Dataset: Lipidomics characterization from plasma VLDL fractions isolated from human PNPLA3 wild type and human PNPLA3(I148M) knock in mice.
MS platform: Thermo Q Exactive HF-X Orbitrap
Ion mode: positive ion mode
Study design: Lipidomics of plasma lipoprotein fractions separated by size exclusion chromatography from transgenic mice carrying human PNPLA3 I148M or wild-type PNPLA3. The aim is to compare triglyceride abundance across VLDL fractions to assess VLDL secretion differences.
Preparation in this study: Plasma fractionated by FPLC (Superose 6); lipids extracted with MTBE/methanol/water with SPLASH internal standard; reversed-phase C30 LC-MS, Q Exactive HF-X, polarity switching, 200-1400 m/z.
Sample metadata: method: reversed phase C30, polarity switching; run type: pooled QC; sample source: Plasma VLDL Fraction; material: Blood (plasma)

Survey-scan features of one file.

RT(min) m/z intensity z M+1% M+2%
9.85 341.1085 8.6e5 - - -
9.85 213.3075 5.9e5 - - -
9.85 224.8591 4.7e5 - - -
9.85 910.2196 3.4e5 1 53 -
9.85 227.1754 2.9e5 - - -
9.85 345.0669 2.8e5 - - -
9.85 503.1078 2.8e5 - - -
9.85 288.2530 2.5e5 - - -
9.85 297.0823 2.4e5 - - -
9.85 246.2427 2.2e5 - - -
9.85 213.8023 2.2e5 - - -
9.85 203.1390 2.2e5 - - -
9.85 778.2318 2.0e5 - - -
9.85 315.1224 1.9e5 - - -
9.87 355.0695 9.7e5 - - -
9.87 851.1570 8.5e5 - - -
9.87 906.2766 8.4e5 1 43 -
9.87 895.2962 8.1e5 1 64 -
9.87 894.2950 8.0e5 - - -
9.87 891.2785 7.3e5 - - -
9.87 919.2909 6.8e5 1 52 -
9.87 851.1756 6.6e5 - - -
9.87 917.2926 3.3e5 - - -
9.87 401.0753 3.1e5 - - -
9.87 223.0637 3.0e5 - - -
9.87 489.1464 2.9e5 - - -
9.87 223.0696 2.8e5 - - -
9.87 577.1262 2.5e5 - - -
9.87 836.1979 2.4e5 - - -
9.87 901.2629 2.3e5 - - -
9.87 294.1548 2.1e5 - - -
9.88 749.1992 1.0e6 1 61 27
9.88 682.2424 9.4e5 1 47 34
9.88 213.0642 8.8e5 - - -
9.88 429.0887 7.0e5 - - -
9.88 918.2907 5.9e5 - - -
9.88 205.1448 3.9e5 - - -
9.88 519.1390 3.5e5 - - -
9.88 277.1284 2.5e5 - - -
9.88 213.7973 2.5e5 - - -
9.88 232.1121 2.4e5 - - -
9.88 225.0428 2.4e5 - - -
9.88 425.3654 2.1e5 - - -
9.91 214.1299 2.0e5 - - -
9.91 244.1655 1.8e5 - - -
9.92 894.2654 8.0e5 - - -
9.92 776.2332 3.3e5 - - -
9.92 615.4876 2.5e5 - - -
9.92 231.0936 2.3e5 - - -
9.96 364.3421 2.3e5 - - -
9.96 219.1449 1.9e5 - - -
9.96 897.2170 1.7e5 - - -
9.97 654.2109 2.2e5 - - -
9.97 655.2120 1.9e5 - - -
10.05 255.1062 4.5e5 - - -
10.08 837.2001 1.7e5 1 75 56
10.11 818.2797 2.5e5 1 78 62
10.12 700.1989 9.0e5 1 64 46
10.12 698.2370 2.5e5 1 59 47
10.15 786.6323 2.4e5 1 46 -
10.24 684.2579 7.3e5 1 60 43
10.24 639.5826 2.0e5 - - -
10.24 681.5824 2.0e5 - - -
10.26 728.2298 9.6e5 1 67 48
10.26 696.2578 4.4e5 1 54 37
10.26 746.6580 2.3e5 - - -
10.29 674.6199 3.8e5 - - -
10.35 745.6573 4.0e5 - - -
10.36 659.6041 5.7e5 1 38 -
10.36 721.5861 2.7e5 - - -
10.36 675.6236 2.0e5 - - -
10.38 892.2622 3.2e5 1 76 76
10.38 638.6281 3.0e5 1 29 -
10.38 675.5440 2.1e5 - - -
10.42 637.6246 6.7e5 - - -
10.43 864.2681 2.0e5 1 75 70
10.45 778.5390 2.0e5 1 42 -
10.49 781.2273 8.4e5 1 43 15
10.49 781.5580 3.3e5 1 36 -
10.49 783.1837 2.7e5 1 67 -
10.49 213.1095 2.2e5 - - -
10.51 686.2190 3.8e5 - - -
10.51 687.2196 2.7e5 - - -
10.51 688.2174 2.2e5 - - -
10.52 376.3186 1.8e5 - - -
10.58 744.2578 6.6e5 1 60 51
10.60 714.2142 3.2e5 1 58 57
10.61 531.4083 3.7e5 1 35 -
10.61 626.1799 2.0e5 1 61 -
10.63 553.3899 2.4e5 - - -
10.64 854.5702 6.9e5 1 56 17
10.66 350.2663 1.7e5 - - -
10.68 910.2570 9.4e5 1 76 78
10.70 915.2119 2.7e5 1 69 51
10.71 744.2439 4.9e5 1 52 -
10.71 910.2153 4.1e5 1 75 74
10.73 580.1922 3.1e5 1 47 28
10.73 253.1273 2.3e5 - - -
10.73 892.2620 1.8e5 - - -
10.77 683.6091 6.5e5 - - -
10.77 974.2832 1.9e5 1 87 80
10.79 705.5908 3.4e5 1 52 -
10.79 740.2300 2.0e5 1 49 -
10.79 245.1720 1.9e5 - - -
10.82 684.6125 3.6e5 - - -
10.82 331.1123 1.9e5 - - -
10.83 269.0646 2.4e5 - - -
10.83 251.1115 2.1e5 - - -
10.83 243.1563 2.0e5 - - -
10.85 787.2123 7.7e5 1 71 47
10.85 765.1566 4.0e5 1 76 55
10.85 781.1305 3.0e5 1 78 66
10.85 831.2386 2.5e5 1 69 42
10.85 237.0960 2.0e5 - - -
10.85 754.5392 1.8e5 - - -
10.85 761.2831 1.7e5 - - -
10.86 874.5572 1.8e5 1 53 -
10.88 822.2168 5.0e5 1 69 61
10.89 744.2600 1.7e5 1 63 -
10.91 477.4782 1.9e5 - - -
10.95 519.1392 8.2e5 1 43 39
10.95 504.1082 2.4e5 - - -
10.95 259.1400 1.9e5 - - -
10.95 739.5742 1.8e5 - - -
10.95 563.1652 1.8e5 - - -
10.97 503.1074 4.2e5 - - -
10.97 283.2243 1.8e5 - - -
10.97 325.1616 1.7e5 - - -
10.97 985.2381 1.7e5 - - -
10.98 205.1295 4.8e5 - - -
10.98 277.1405 2.0e5 - - -
11.04 756.2610 4.1e5 1 66 66
11.04 328.2539 2.9e5 - - -
11.04 295.1877 1.8e5 - - -
11.06 781.5581 7.8e5 1 32 -
11.06 229.1546 2.1e5 - - -
11.06 283.0802 1.9e5 - - -
11.06 230.1238 1.8e5 - - -
11.06 359.1673 1.8e5 - - -
11.07 730.5391 7.1e5 1 57 32
11.07 224.8549 4.0e5 - - -
11.07 406.3291 2.4e5 - - -
11.07 212.1586 2.3e5 - - -
11.07 243.1452 2.3e5 - - -
11.07 232.1544 2.3e5 - - -
11.07 341.2662 2.2e5 - - -
11.08 429.0888 4.3e5 - - -
11.08 991.3119 3.6e5 - - -
11.08 224.1758 3.2e5 - - -
11.08 253.2022 2.7e5 - - -
11.08 212.1492 2.7e5 - - -
11.08 229.1992 2.5e5 - - -
11.08 415.3031 2.3e5 - - -
11.10 890.2358 9.1e5 - - -
11.10 891.2336 8.6e5 1 41 -
11.10 925.1623 8.1e5 1 90 -
11.10 925.3800 7.5e5 1 93 -
11.10 445.1199 6.9e5 - - -
11.10 355.0696 4.8e5 - - -
11.10 341.1089 4.7e5 - - -
11.10 446.1204 3.6e5 - - -
11.10 909.2478 3.5e5 - - -
11.10 401.0750 2.7e5 - - -
11.10 608.4653 2.5e5 - - -
11.10 336.3257 2.5e5 - - -
11.10 265.2020 2.3e5 - - -
11.10 388.2542 2.2e5 - - -
11.10 363.3104 2.1e5 - - -
11.10 345.0669 2.0e5 - - -
11.10 255.2178 1.8e5 - - -
11.11 231.3124 1.0e6 2 49 -
11.11 231.0697 1.0e6 - - -
11.11 231.3198 9.0e5 2 42 -
11.11 231.5619 8.9e5 2 29 -
11.11 889.2342 8.7e5 - - -
11.11 415.1272 8.5e5 1 27 -
11.11 992.3105 8.2e5 1 84 81
11.11 231.5693 8.2e5 - - -
11.11 965.2977 6.1e5 - - -
11.11 489.1462 3.5e5 - - -
11.11 261.1309 2.7e5 - - -
11.11 541.4509 2.4e5 - - -
11.11 211.1804 2.3e5 - - -
11.11 924.7580 2.3e5 - - -
11.11 279.0932 2.1e5 - - -
11.11 374.3028 2.1e5 - - -
11.11 728.2309 2.0e5 - - -
11.11 415.2113 2.0e5 - - -
11.11 232.3017 1.8e5 - - -
11.11 209.1647 1.8e5 - - -
11.13 925.3585 8.3e5 - - -
11.13 672.5257 3.3e5 - - -
11.13 223.0637 2.7e5 - - -
11.13 269.1970 2.2e5 - - -
11.13 210.1602 1.9e5 - - -
11.13 267.2179 1.8e5 - - -
11.13 233.1536 1.7e5 - - -
11.14 207.1241 3.3e5 - - -
11.14 850.2524 3.1e5 - - -
11.14 227.1869 2.5e5 - - -
